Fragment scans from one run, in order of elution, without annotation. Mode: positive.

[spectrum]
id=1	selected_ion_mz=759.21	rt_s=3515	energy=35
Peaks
724.39 : 45
734.39 : 79
740.16 : 100
742.70 : 59
746.59 : 85

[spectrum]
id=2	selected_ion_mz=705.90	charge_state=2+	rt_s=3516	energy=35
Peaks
473.36 : 96
474.47 : 20
491.22 : 5
544.27 : 9
572.45 : 9
631.61 : 6
640.54 : 28
682.55 : 4
687.91 : 6
694.97 : 22
696.48 : 4
725.45 : 4
752.69 : 4
759.42 : 9
779.35 : 8
781.68 : 8
793.03 : 4
810.61 : 3
814.12 : 6
839.28 : 11
840.36 : 4
867.58 : 8
920.51 : 34
921.48 : 19
938.37 : 100
939.49 : 48
968.12 : 4
969.68 : 4

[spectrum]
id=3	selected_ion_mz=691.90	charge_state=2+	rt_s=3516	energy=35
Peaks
342.17 : 2
473.34 : 100
474.29 : 24
516.25 : 7
517.20 : 3
572.40 : 10
573.46 : 2
617.59 : 16
626.34 : 18
626.98 : 9
671.32 : 2
673.84 : 3
674.48 : 11
712.48 : 3
722.20 : 2
724.64 : 3
756.18 : 3
782.05 : 4
793.48 : 3
811.36 : 11
812.50 : 3
867.56 : 8
868.53 : 4
892.48 : 42
893.57 : 18
910.42 : 89
911.45 : 45
968.62 : 3

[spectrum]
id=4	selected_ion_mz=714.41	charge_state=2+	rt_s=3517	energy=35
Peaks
382.19 : 23
481.48 : 20
576.43 : 20
583.37 : 36
632.51 : 76
650.01 : 4
657.78 : 84
661.24 : 17
697.57 : 31
757.40 : 16
759.93 : 100
901.62 : 12
933.54 : 9
941.75 : 27
942.50 : 40
989.21 : 12
1024.68 : 8
1198.74 : 22
1325.30 : 17
1374.88 : 6

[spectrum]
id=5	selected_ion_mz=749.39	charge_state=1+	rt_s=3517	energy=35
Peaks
360.30 : 8
541.40 : 5
545.57 : 48
560.41 : 9
586.44 : 11
611.53 : 11
620.71 : 11
626.46 : 13
650.33 : 59
660.45 : 45
666.54 : 4
671.35 : 27
685.51 : 14
703.88 : 39
711.51 : 17
721.54 : 94
722.86 : 5
724.31 : 82
728.57 : 4
729.35 : 26
730.30 : 100
732.41 : 21
733.20 : 6

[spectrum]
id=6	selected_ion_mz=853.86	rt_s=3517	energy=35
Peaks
405.81 : 20
780.50 : 16
789.46 : 20
793.32 : 16
808.55 : 20
810.55 : 97
811.54 : 42
817.62 : 34
830.20 : 100
834.88 : 19
836.14 : 19
837.36 : 25
839.06 : 36
840.27 : 18
842.59 : 17
843.91 : 25

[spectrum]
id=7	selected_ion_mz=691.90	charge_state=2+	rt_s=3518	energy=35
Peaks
473.35 : 100
474.35 : 41
516.33 : 9
572.38 : 12
573.30 : 5
599.67 : 5
603.81 : 2
617.57 : 11
626.62 : 30
627.37 : 5
663.52 : 2
674.27 : 12
743.52 : 2
747.12 : 3
767.50 : 2
793.51 : 5
794.50 : 3
811.41 : 7
812.32 : 8
867.48 : 8
868.55 : 6
892.45 : 33
893.49 : 30
894.31 : 3
910.39 : 90
911.39 : 73
912.40 : 5
969.00 : 2

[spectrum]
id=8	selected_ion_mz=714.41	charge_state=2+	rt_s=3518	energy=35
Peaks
583.98 : 25
608.15 : 11
638.70 : 11
657.53 : 11
670.23 : 10
682.50 : 11
692.13 : 20
693.06 : 14
695.63 : 14
696.31 : 13
698.55 : 31
703.83 : 100
705.81 : 17
741.46 : 19
747.75 : 30
756.16 : 13
762.22 : 29
767.59 : 13
776.92 : 15
778.08 : 11
789.95 : 38
811.39 : 45
813.31 : 31
815.40 : 15
991.84 : 10
1044.46 : 25
1140.42 : 11
1216.00 : 21

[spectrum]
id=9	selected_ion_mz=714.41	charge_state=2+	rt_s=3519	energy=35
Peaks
598.86 : 25
629.83 : 75
653.79 : 48
657.67 : 100
671.18 : 36
692.07 : 55
698.17 : 72
699.97 : 34
704.52 : 59
705.29 : 55
706.03 : 24
729.76 : 43
741.29 : 44
746.94 : 34
752.61 : 31
755.22 : 29
770.22 : 52
772.80 : 26
779.83 : 25
780.92 : 27
800.48 : 45
811.27 : 40
853.10 : 41
866.58 : 29
868.89 : 27
908.50 : 40
910.95 : 33
1003.40 : 27

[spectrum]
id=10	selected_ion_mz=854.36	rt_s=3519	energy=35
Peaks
406.20 : 22
667.71 : 25
696.45 : 21
736.87 : 23
745.98 : 87
747.99 : 22
758.74 : 27
760.57 : 18
770.23 : 21
778.71 : 24
795.30 : 34
797.88 : 25
800.81 : 21
805.37 : 20
810.13 : 35
810.87 : 100
811.71 : 68
815.77 : 31
821.05 : 35
830.52 : 22
833.03 : 24
836.22 : 18
837.48 : 88
838.83 : 21
841.55 : 64
842.95 : 27
844.05 : 19
844.76 : 42

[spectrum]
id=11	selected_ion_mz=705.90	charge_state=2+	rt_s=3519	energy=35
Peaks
473.38 : 71
474.37 : 67
475.39 : 18
632.19 : 21
641.16 : 44
680.19 : 12
681.75 : 11
688.87 : 10
693.04 : 18
695.06 : 52
696.14 : 12
745.40 : 13
746.96 : 11
759.61 : 43
779.58 : 14
781.82 : 29
793.60 : 15
794.72 : 12
798.03 : 9
810.54 : 11
811.55 : 11
840.43 : 23
920.63 : 20
921.64 : 32
922.50 : 17
938.55 : 54
939.50 : 100
940.44 : 52

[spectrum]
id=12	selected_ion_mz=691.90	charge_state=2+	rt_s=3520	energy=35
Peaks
473.34 : 98
474.40 : 26
516.22 : 8
517.30 : 2
572.34 : 9
573.47 : 2
599.55 : 3
617.48 : 11
626.55 : 38
671.57 : 3
674.06 : 10
677.37 : 2
781.47 : 3
793.47 : 5
811.35 : 9
812.35 : 3
867.55 : 8
868.61 : 5
892.48 : 37
893.55 : 16
910.41 : 100
911.43 : 43

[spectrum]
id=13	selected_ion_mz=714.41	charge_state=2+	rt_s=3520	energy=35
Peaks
613.20 : 23
634.84 : 19
647.84 : 16
657.13 : 25
658.63 : 20
692.13 : 20
692.89 : 21
694.55 : 21
697.98 : 21
700.79 : 29
703.63 : 19
704.62 : 29
742.66 : 20
758.35 : 22
762.22 : 100
764.13 : 35
779.91 : 15
785.21 : 16
794.60 : 26
802.02 : 41
803.26 : 16
820.07 : 35
823.44 : 35
841.12 : 20
948.01 : 16
958.30 : 16
980.14 : 15
1104.89 : 19

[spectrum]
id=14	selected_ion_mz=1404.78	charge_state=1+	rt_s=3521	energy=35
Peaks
776.31 : 2
805.57 : 4
833.61 : 4
860.54 : 3
889.74 : 14
904.61 : 14
932.72 : 6
946.65 : 4
972.72 : 5
990.70 : 4
1101.81 : 3
1144.80 : 2
1201.76 : 3
1229.84 : 5
1245.77 : 11
1247.79 : 12
1273.74 : 10
1291.79 : 100
1316.85 : 3
1342.97 : 6
1360.27 : 12
1360.98 : 79
1368.73 : 4
1386.85 : 34
1387.88 : 3

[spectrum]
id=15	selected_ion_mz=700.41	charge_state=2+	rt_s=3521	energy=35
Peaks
397.88 : 48
470.32 : 40
515.70 : 58
561.28 : 56
620.28 : 56
654.64 : 44
656.73 : 41
666.90 : 32
681.18 : 33
753.61 : 76
754.95 : 40
766.90 : 45
773.51 : 66
779.49 : 56
783.13 : 61
797.14 : 83
806.06 : 33
807.29 : 61
822.06 : 44
830.31 : 63
838.58 : 100
844.49 : 69
845.84 : 54
847.32 : 38
849.37 : 44
901.91 : 34
1001.51 : 56
1169.37 : 61

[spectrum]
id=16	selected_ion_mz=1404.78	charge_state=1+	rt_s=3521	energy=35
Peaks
776.60 : 5
805.64 : 5
860.65 : 4
889.56 : 9
890.61 : 10
904.63 : 21
905.73 : 10
932.55 : 12
946.93 : 6
972.64 : 5
1100.79 : 4
1144.77 : 4
1245.78 : 10
1246.73 : 10
1247.76 : 12
1248.69 : 10
1273.76 : 11
1274.80 : 14
1291.75 : 93
1292.80 : 79
1317.74 : 5
1342.81 : 7
1343.68 : 6
1360.78 : 100
1361.85 : 92
1386.93 : 44
1387.87 : 39
1388.95 : 5

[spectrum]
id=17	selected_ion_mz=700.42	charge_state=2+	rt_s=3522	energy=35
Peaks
398.09 : 35
431.44 : 24
473.40 : 38
561.40 : 78
582.20 : 32
594.33 : 46
658.16 : 26
685.22 : 72
687.72 : 33
738.44 : 25
757.06 : 24
761.89 : 31
770.98 : 40
773.71 : 26
775.17 : 30
785.74 : 43
787.53 : 46
792.27 : 29
821.64 : 40
822.99 : 24
830.80 : 36
838.40 : 100
839.44 : 37
901.95 : 31
1001.41 : 50
1002.51 : 27
1027.48 : 26
1169.47 : 85

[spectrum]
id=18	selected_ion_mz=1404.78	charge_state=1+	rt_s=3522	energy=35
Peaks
776.69 : 3
805.59 : 4
833.56 : 4
860.63 : 2
889.65 : 13
904.58 : 19
932.57 : 6
946.64 : 4
972.69 : 5
990.75 : 5
1100.76 : 3
1101.74 : 3
1144.85 : 2
1201.70 : 3
1219.82 : 3
1229.55 : 2
1245.75 : 13
1247.19 : 2
1247.80 : 13
1273.72 : 9
1291.73 : 96
1316.90 : 4
1342.84 : 7
1343.87 : 2
1360.82 : 100
1386.80 : 42
1388.02 : 5

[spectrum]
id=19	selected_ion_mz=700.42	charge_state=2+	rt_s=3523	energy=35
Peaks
398.21 : 26
529.99 : 28
561.05 : 29
562.27 : 84
642.18 : 52
653.95 : 29
678.19 : 39
761.14 : 53
764.28 : 28
767.54 : 40
769.00 : 26
774.00 : 64
776.76 : 46
785.30 : 39
788.08 : 33
796.29 : 58
806.56 : 26
819.71 : 51
827.56 : 62
838.36 : 88
839.61 : 100
847.03 : 51
851.25 : 45
927.08 : 25
952.25 : 28
1001.51 : 51
1002.36 : 49
1170.58 : 53

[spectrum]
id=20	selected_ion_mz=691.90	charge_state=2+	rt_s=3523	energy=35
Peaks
342.19 : 4
473.35 : 89
474.34 : 77
475.46 : 23
516.31 : 5
517.43 : 9
572.45 : 8
573.50 : 8
600.28 : 5
618.26 : 23
627.17 : 45
628.02 : 7
642.36 : 4
671.01 : 4
675.02 : 8
753.63 : 4
811.63 : 5
812.48 : 6
813.38 : 6
868.47 : 11
869.56 : 5
884.58 : 4
892.58 : 13
893.60 : 27
894.52 : 27
910.46 : 32
911.49 : 100
912.43 : 73

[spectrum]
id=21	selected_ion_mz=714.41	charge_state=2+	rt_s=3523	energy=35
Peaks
436.13 : 21
507.55 : 8
552.31 : 14
554.80 : 7
555.91 : 7
627.23 : 27
657.78 : 34
670.97 : 18
678.19 : 7
679.03 : 37
683.31 : 8
691.92 : 100
693.05 : 31
703.92 : 32
735.53 : 11
775.88 : 22
787.62 : 44
791.82 : 18
804.37 : 27
807.51 : 9
817.66 : 9
838.41 : 23
846.68 : 16
879.22 : 9
913.37 : 55
914.53 : 14
1064.68 : 9
1214.90 : 16

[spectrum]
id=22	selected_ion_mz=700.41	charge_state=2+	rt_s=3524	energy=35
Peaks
398.24 : 20
473.50 : 14
561.11 : 75
582.47 : 30
583.29 : 14
594.28 : 13
664.62 : 12
677.47 : 12
685.25 : 15
688.07 : 17
719.11 : 12
741.72 : 12
753.12 : 16
770.60 : 22
773.71 : 31
791.62 : 18
796.44 : 15
797.06 : 11
800.03 : 16
809.62 : 13
838.53 : 100
839.43 : 24
856.29 : 12
939.89 : 17
1001.61 : 38
1002.58 : 14
1100.51 : 15
1169.36 : 42

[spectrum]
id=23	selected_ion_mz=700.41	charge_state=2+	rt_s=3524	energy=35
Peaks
398.30 : 21
561.24 : 51
562.37 : 40
583.33 : 100
659.21 : 25
660.72 : 27
670.00 : 81
682.07 : 26
685.02 : 38
691.03 : 29
692.95 : 20
749.91 : 28
750.86 : 29
761.20 : 79
770.57 : 20
773.77 : 25
807.06 : 34
812.93 : 64
824.41 : 31
838.51 : 83
839.43 : 83
844.45 : 29
891.27 : 36
896.81 : 40
1001.91 : 23
1002.74 : 26
1169.32 : 21
1170.80 : 40

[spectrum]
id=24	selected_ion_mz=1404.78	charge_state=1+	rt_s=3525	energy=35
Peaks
776.54 : 4
805.59 : 4
860.55 : 3
877.61 : 2
889.73 : 11
904.64 : 14
932.57 : 6
946.68 : 4
972.74 : 4
990.73 : 4
1100.76 : 2
1101.67 : 3
1144.92 : 3
1201.80 : 2
1219.69 : 3
1245.75 : 10
1247.75 : 17
1273.72 : 12
1291.77 : 100
1316.94 : 3
1342.87 : 7
1343.83 : 3
1360.78 : 93
1368.84 : 2
1386.86 : 36
1387.91 : 5

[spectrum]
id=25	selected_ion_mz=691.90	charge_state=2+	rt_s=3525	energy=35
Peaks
473.37 : 93
474.32 : 67
475.42 : 17
516.12 : 9
572.47 : 3
573.40 : 8
574.28 : 5
617.71 : 10
618.37 : 12
626.79 : 32
627.42 : 20
652.91 : 4
672.38 : 4
674.43 : 12
675.22 : 3
781.85 : 5
794.58 : 4
811.30 : 6
812.43 : 6
868.44 : 10
869.51 : 4
892.62 : 20
893.57 : 36
894.48 : 24
910.42 : 41
911.43 : 100
912.43 : 54
969.75 : 3

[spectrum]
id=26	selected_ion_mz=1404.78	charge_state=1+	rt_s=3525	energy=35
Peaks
776.58 : 7
805.61 : 6
833.57 : 6
889.60 : 17
890.69 : 8
904.62 : 23
905.62 : 10
932.55 : 8
946.67 : 5
972.73 : 7
990.67 : 6
1101.75 : 5
1245.85 : 12
1246.77 : 9
1247.71 : 14
1248.84 : 11
1273.76 : 11
1274.73 : 11
1291.74 : 100
1292.78 : 82
1316.71 : 5
1342.73 : 5
1343.83 : 7
1360.22 : 10
1360.88 : 93
1361.84 : 78
1386.80 : 41
1387.85 : 44

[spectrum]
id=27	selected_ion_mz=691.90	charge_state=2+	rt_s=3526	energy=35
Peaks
473.36 : 77
474.37 : 78
475.46 : 18
516.29 : 5
517.25 : 5
572.44 : 5
573.42 : 7
618.24 : 10
627.04 : 46
627.96 : 3
674.11 : 5
674.96 : 8
775.66 : 4
793.36 : 3
811.45 : 6
812.40 : 7
813.37 : 6
868.47 : 5
869.61 : 5
892.74 : 26
893.64 : 34
894.50 : 19
895.33 : 3
910.46 : 50
911.43 : 100
912.48 : 60
913.57 : 4
969.61 : 4

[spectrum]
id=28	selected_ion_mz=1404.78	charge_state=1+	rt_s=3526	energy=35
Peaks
805.64 : 6
860.66 : 4
889.66 : 17
890.68 : 6
904.61 : 18
905.60 : 11
932.57 : 10
946.71 : 4
972.69 : 5
1144.84 : 5
1145.84 : 4
1245.76 : 14
1246.79 : 8
1247.81 : 13
1248.84 : 12
1273.73 : 10
1274.82 : 11
1291.74 : 100
1292.84 : 77
1316.79 : 5
1342.86 : 5
1343.83 : 9
1360.14 : 6
1360.84 : 87
1361.86 : 78
1386.86 : 32
1387.87 : 40
1388.91 : 4

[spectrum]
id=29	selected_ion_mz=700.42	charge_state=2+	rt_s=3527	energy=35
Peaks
398.35 : 43
560.51 : 28
561.28 : 36
562.27 : 17
583.17 : 100
594.44 : 29
630.32 : 26
667.71 : 18
669.44 : 35
681.56 : 37
689.00 : 20
736.82 : 24
742.75 : 32
753.28 : 21
758.92 : 22
761.27 : 30
766.77 : 26
796.62 : 21
802.57 : 29
805.14 : 26
838.47 : 38
839.41 : 93
840.40 : 21
863.58 : 14
1001.50 : 63
1002.65 : 88
1170.40 : 45
1171.40 : 16

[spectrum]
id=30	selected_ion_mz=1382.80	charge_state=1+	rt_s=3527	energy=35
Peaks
493.30 : 13
818.56 : 12
842.72 : 26
843.39 : 18
892.37 : 17
934.22 : 13
997.71 : 35
1012.91 : 28
1079.53 : 17
1127.01 : 40
1148.25 : 29
1151.82 : 15
1152.54 : 23
1154.66 : 16
1178.62 : 41
1200.23 : 54
1209.60 : 14
1221.09 : 37
1235.69 : 38
1269.71 : 14
1310.77 : 33
1338.52 : 55
1339.14 : 16
1342.85 : 21
1350.26 : 34
1356.26 : 100
1360.21 : 47
1363.80 : 42

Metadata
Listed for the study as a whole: food metagenome, blank sample
Instrument: LTQ-FT (Thermo Fisher Scientific)
Sample: organism: food metagenome; food: Cheese (Parmesan)
Project: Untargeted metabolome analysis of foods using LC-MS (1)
